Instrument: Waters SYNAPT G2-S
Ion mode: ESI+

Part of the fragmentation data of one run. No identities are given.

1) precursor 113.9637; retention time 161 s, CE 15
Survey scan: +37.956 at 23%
m/z 60.984 (100)

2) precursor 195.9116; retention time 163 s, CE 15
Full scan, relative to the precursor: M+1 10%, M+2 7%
m/z 184.100 (100)  m/z 169.071 (81)  m/z 140.959 (78)  m/z 89.939 (75)  m/z 136.931 (72)  m/z 105.071 (56)
m/z 97.933 (55)  m/z 120.951 (53)  m/z 109.010 (50)  m/z 138.959 (50)  m/z 75.016 (47)

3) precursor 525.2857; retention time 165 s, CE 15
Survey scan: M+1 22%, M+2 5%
m/z 525.285 (100)

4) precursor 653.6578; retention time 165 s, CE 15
m/z 607.812 (100)  m/z 595.798 (40)  m/z 508.993 (36)  m/z 644.614 (36)  m/z 353.087 (34)  m/z 563.228 (33)
m/z 280.165 (32)  m/z 624.636 (30)  m/z 556.225 (29)  m/z 429.265 (28)  m/z 459.259 (28)  m/z 505.799 (28)
m/z 433.714 (27)  m/z 129.064 (26)  m/z 392.739 (26)  m/z 460.251 (26)  m/z 562.285 (26)  m/z 612.547 (26)

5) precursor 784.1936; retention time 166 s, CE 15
m/z 780.388 (100)  m/z 780.800 (80)  m/z 777.393 (74)  m/z 747.253 (64)  m/z 393.741 (59)  m/z 83.982 (51)
m/z 507.218 (51)  m/z 755.447 (51)  m/z 694.853 (47)  m/z 733.024 (47)  m/z 372.864 (45)  m/z 626.675 (45)
m/z 409.075 (42)  m/z 84.046 (40)  m/z 586.225 (40)  m/z 232.063 (38)  m/z 718.565 (38)  m/z 312.918 (37)

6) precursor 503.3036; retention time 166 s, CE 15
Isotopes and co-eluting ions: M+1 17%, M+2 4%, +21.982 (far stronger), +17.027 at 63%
m/z 440.748 (100)  m/z 177.108 (83)  m/z 418.100 (77)  m/z 273.833 (65)  m/z 303.102 (65)  m/z 488.848 (63)
m/z 329.184 (62)  m/z 503.300 (62)  m/z 231.061 (60)  m/z 440.798 (58)  m/z 131.073 (56)  m/z 153.047 (54)
m/z 321.246 (52)  m/z 346.888 (50)  m/z 227.066 (46)  m/z 297.806 (44)  m/z 186.998 (42)  m/z 317.983 (42)

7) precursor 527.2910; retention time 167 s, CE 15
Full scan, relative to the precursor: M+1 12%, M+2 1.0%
m/z 527.290 (100)  m/z 110.072 (5)  m/z 414.092 (5)  m/z 203.055 (5)  m/z 332.346 (4)  m/z 116.035 (4)
m/z 131.880 (3)  m/z 387.244 (3)  m/z 157.980 (3)  m/z 268.961 (3)  m/z 270.810 (3)  m/z 420.233 (3)
m/z 354.894 (3)  m/z 438.835 (3)  m/z 86.096 (3)  m/z 258.913 (3)  m/z 181.023 (3)  m/z 257.807 (3)

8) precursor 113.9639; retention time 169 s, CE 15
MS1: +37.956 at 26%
m/z 52.008 (100)  m/z 54.128 (52)

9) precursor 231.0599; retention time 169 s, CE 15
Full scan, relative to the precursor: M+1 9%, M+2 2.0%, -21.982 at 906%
m/z 132.904 (100)  m/z 150.914 (79)  m/z 168.928 (30)  m/z 207.022 (17)  m/z 151.912 (16)  m/z 133.902 (14)
m/z 118.918 (14)  m/z 224.770 (13)  m/z 191.945 (12)  m/z 149.921 (11)  m/z 174.130 (11)  m/z 130.905 (10)
m/z 121.118 (9)  m/z 115.051 (9)  m/z 130.900 (9)  m/z 193.931 (9)  m/z 134.891 (8)  m/z 175.902 (8)

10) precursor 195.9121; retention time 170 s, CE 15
m/z 99.924 (100)  m/z 130.069 (32)  m/z 109.011 (20)  m/z 60.985 (15)  m/z 175.914 (14)  m/z 167.087 (13)
m/z 169.080 (13)  m/z 140.954 (10)  m/z 113.963 (10)  m/z 118.924 (8)

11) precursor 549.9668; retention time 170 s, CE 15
m/z 467.174 (100)  m/z 153.066 (94)  m/z 126.127 (88)  m/z 197.086 (84)  m/z 314.099 (84)  m/z 255.059 (82)
m/z 301.817 (75)  m/z 237.862 (73)  m/z 115.058 (71)  m/z 385.045 (71)  m/z 276.863 (61)  m/z 492.129 (55)
m/z 271.851 (51)  m/z 472.082 (51)  m/z 503.141 (51)  m/z 270.960 (47)  m/z 312.910 (45)  m/z 466.697 (45)

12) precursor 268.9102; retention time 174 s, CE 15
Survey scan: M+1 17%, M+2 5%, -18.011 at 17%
m/z 84.959 (100)  m/z 139.866 (58)  m/z 192.887 (44)  m/z 207.875 (44)  m/z 219.922 (39)  m/z 132.905 (35)
m/z 183.111 (32)  m/z 111.980 (31)  m/z 212.848 (31)  m/z 160.880 (29)  m/z 223.893 (28)  m/z 185.881 (27)
m/z 189.869 (27)  m/z 253.077 (25)  m/z 166.930 (22)  m/z 209.086 (22)  m/z 210.873 (22)  m/z 163.042 (20)
